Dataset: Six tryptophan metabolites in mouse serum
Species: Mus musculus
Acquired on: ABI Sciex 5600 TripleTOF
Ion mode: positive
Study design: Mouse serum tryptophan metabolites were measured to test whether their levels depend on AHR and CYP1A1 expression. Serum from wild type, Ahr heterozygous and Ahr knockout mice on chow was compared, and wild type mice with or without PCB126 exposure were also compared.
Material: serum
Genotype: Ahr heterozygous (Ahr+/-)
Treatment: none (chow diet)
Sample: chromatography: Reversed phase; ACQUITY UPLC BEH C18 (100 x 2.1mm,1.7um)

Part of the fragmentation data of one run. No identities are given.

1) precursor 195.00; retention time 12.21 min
m/e	Rel. Int.
69.071	24
77.038	21
81.070	16
95.049	37
111.047	12
121.027	13
133.083	20
135.083	61
135.119	20
137.094	14
149.060	100
152.064	14
152.069	36
167.075	39
177.090	8
177.128	55
180.097	8

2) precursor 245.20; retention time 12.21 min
m/e	Rel. Int.
57.067	13
95.082	32
124.986	74
128.069	19
133.097	38
169.104	86
170.971	87
201.089	71
227.159	100
227.185	100
230.106	75

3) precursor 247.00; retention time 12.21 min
m/e	Rel. Int.
119.084	8
124.088	37
159.116	9
171.099	38
229.140	100
229.161	22

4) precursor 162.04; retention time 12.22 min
m/e	Rel. Int.
73.028	100
88.077	7
116.070	60
131.071	4
146.090	5
147.096	7

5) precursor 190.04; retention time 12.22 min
m/e	Rel. Int.
148.899	100

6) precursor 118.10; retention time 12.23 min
m/e	Rel. Int.
55.934	12
56.049	3
58.064	100
59.073	30
59.931	11
61.926	5
71.929	16
72.936	35
76.934	6
89.936	17

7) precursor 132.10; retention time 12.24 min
m/e	Rel. Int.
55.935	12
62.928	96
62.983	17
72.937	76
73.939	41
90.905	51
90.944	100
103.958	80
113.955	34

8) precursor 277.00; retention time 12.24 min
m/e	Rel. Int.
55.053	4
81.072	5
91.055	17
93.072	9
97.070	6
98.974	4
105.069	13
107.090	9
121.103	4
123.044	13
129.071	9
131.086	7
137.060	28
143.086	9
145.111	9
157.099	11
159.116	2
162.966	10
178.930	3
185.132	19
196.954	5
203.135	11
206.996	6
231.167	18
259.089	6
259.129	100
259.149	13
259.163	46

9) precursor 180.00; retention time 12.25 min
m/e	Rel. Int.
55.052	58
105.073	69
124.077	100
136.076	79
137.090	26

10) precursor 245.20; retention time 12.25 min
m/e	Rel. Int.
55.050	12
95.087	10
97.062	21
97.965	21
105.064	66
115.052	92
117.071	47
119.085	94
127.055	12
128.061	12
135.115	100
143.058	39
145.097	13
147.043	39
148.111	13
167.041	63
170.034	70
171.111	70
175.160	57
181.050	58
181.177	43
182.104	29
197.111	45
199.108	15
199.151	76
202.168	31
227.103	16
227.187	32

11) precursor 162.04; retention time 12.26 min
m/e	Rel. Int.
70.067	19
73.027	100
116.070	30
133.066	11

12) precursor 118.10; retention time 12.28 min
m/e	Rel. Int.
55.935	5
58.065	100
59.072	31
59.930	4
71.929	14
72.936	29
76.931	7
89.939	14

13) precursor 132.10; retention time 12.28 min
m/e	Rel. Int.
62.929	100
72.928	36
72.936	18
73.936	29
77.039	7
90.900	8
103.956	17

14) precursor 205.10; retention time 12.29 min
m/e	Rel. Int.
65.035	57
81.071	16
91.057	25
93.071	34
105.071	36
119.086	77
120.079	19
121.029	19
128.060	40
129.071	40
149.059	64
159.123	100
190.068	97

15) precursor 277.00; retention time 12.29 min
m/e	Rel. Int.
79.055	10
91.056	5
93.066	3
107.084	8
118.080	12
119.088	18
121.067	6
128.013	9
131.086	9
135.087	9
137.059	19
181.934	15
193.124	4
201.138	21
231.145	41
235.163	4
249.163	9
249.183	39
259.117	13
259.131	100
259.175	9

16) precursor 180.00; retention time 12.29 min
m/e	Rel. Int.
51.938	56
59.930	60
73.031	33
91.055	19
108.080	81
134.104	23
137.089	23
138.122	23
165.074	100

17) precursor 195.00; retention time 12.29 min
m/e	Rel. Int.
69.034	19
77.035	81
81.071	10
89.065	43
91.057	33
93.071	100
95.045	79
95.053	45
95.081	45
107.086	48
121.024	76
139.041	68
139.074	27
163.069	44
163.083	74
165.068	52
165.085	44
166.095	15
167.066	60
177.093	77

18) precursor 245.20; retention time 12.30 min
m/e	Rel. Int.
55.051	28
67.053	34
77.039	29
81.071	32
83.085	46
91.053	36
97.965	62
107.084	51
115.052	53
129.070	82
131.088	63
139.007	45
142.076	58
145.102	36
146.104	33
160.042	28
161.135	35
168.047	35
171.116	39
179.039	36
185.134	100
193.057	38
197.107	46
199.142	35
206.116	47
207.117	39
215.119	32
227.157	98

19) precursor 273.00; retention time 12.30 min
m/e	Rel. Int.
55.017	3
73.029	5
119.083	3
131.080	13
145.100	4
148.122	14
157.027	15
169.129	11
184.078	12
228.204	13
237.149	13
255.102	72
255.140	14
255.202	42
255.250	100

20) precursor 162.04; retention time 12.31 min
m/e	Rel. Int.
70.065	20
72.044	2
73.028	100
116.070	35

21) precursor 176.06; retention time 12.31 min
m/e	Rel. Int.
57.934	100

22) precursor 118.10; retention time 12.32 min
m/e	Rel. Int.
55.932	7
58.064	100
59.072	31
61.928	3
71.931	10
72.936	13
89.939	3

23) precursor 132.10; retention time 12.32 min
m/e	Rel. Int.
62.929	100
69.068	9
72.937	36
73.935	36
90.939	10

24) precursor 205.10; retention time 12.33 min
m/e	Rel. Int.
93.067	8
115.050	26
145.102	19
189.068	22
190.084	100

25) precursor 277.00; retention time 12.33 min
m/e	Rel. Int.
147.081	38
149.135	10
157.094	10
207.114	34
219.112	47
221.133	100
235.155	49
259.132	64
262.169	64

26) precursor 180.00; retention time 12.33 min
m/e	Rel. Int.
138.126	15
152.063	16
165.069	100
177.064	26
178.075	17

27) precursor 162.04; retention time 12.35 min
m/e	Rel. Int.
73.027	100
92.058	3
116.066	47

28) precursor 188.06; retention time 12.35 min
m/e	Rel. Int.
188.064	27
188.151	100

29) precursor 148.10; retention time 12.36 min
m/e	Rel. Int.
148.086	100
148.120	100

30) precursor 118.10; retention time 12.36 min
m/e	Rel. Int.
57.890	2
58.065	100
59.071	20

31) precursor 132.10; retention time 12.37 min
m/e	Rel. Int.
62.928	100

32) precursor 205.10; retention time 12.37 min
m/e	Rel. Int.
91.053	20
115.051	56
145.096	38
145.103	44
189.063	100
190.082	43
205.100	74

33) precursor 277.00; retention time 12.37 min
m/e	Rel. Int.
105.069	30
107.086	45
179.085	19
207.133	42
235.167	100

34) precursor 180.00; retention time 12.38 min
m/e	Rel. Int.
134.102	15
151.049	48
152.058	64
165.072	100
178.070	17

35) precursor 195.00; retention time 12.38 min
m/e	Rel. Int.
55.054	7
91.054	13
93.070	3
95.050	15
105.068	9
135.114	38
136.050	11
163.073	24
165.071	100
167.067	8
177.090	12
177.135	4
178.082	25
179.082	25
180.088	52
180.110	12

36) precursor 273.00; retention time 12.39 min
m/e	Rel. Int.
79.051	9
81.064	9
91.049	35
101.058	16
105.068	29
119.085	17
121.099	11
128.061	41
129.068	41
130.074	24
131.083	42
133.100	36
143.079	25
145.099	75
153.067	26
156.094	7
157.097	26
159.116	69
168.092	14
171.110	7
173.133	89
185.134	21
235.153	16
237.158	16
255.193	42
255.214	100

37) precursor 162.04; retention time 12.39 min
m/e	Rel. Int.
70.066	18
73.028	100
116.067	30

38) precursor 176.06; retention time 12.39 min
m/e	Rel. Int.
150.047	37
176.060	100

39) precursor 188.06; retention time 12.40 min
m/e	Rel. Int.
144.078	100

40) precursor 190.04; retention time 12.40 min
m/e	Rel. Int.
105.070	100

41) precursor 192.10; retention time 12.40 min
m/e	Rel. Int.
191.099	44
192.095	100
192.148	44

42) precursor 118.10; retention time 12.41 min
m/e	Rel. Int.
58.064	100
59.073	22
59.927	6
71.933	4
72.935	13
76.933	2
89.937	5

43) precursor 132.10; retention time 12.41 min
m/e	Rel. Int.
61.924	20
62.929	100
71.932	21
73.938	87
91.054	12

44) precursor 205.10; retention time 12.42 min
m/e	Rel. Int.
79.053	23
93.076	100
149.020	16
161.097	66
177.122	52
205.101	74

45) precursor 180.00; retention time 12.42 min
m/e	Rel. Int.
180.085	100
180.178	100

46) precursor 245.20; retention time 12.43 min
m/e	Rel. Int.
55.055	34
56.966	49
70.071	23
81.071	21
91.051	53
93.070	27
105.068	28
117.073	50
128.065	94
129.080	31
141.069	33
142.083	33
143.062	33
143.089	33
145.102	100
157.104	52
170.108	54
185.129	38
185.150	38
197.109	52
199.151	52
209.168	53
225.110	14
227.017	56
227.102	28
227.138	83
227.155	28
227.179	56

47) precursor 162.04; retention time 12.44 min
m/e	Rel. Int.
70.064	9
73.028	100
116.069	50
116.079	14

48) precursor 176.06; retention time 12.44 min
m/e	Rel. Int.
161.136	100

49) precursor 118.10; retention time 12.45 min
m/e	Rel. Int.
58.065	100
59.072	18
59.930	3
71.927	8
72.937	12
76.932	7
102.051	2

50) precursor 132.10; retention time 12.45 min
m/e	Rel. Int.
62.927	100
73.940	43
90.940	32
103.954	51

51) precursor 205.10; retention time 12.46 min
m/e	Rel. Int.
91.053	79
103.059	84
107.052	21
115.059	100
117.066	22
161.096	26
187.148	57
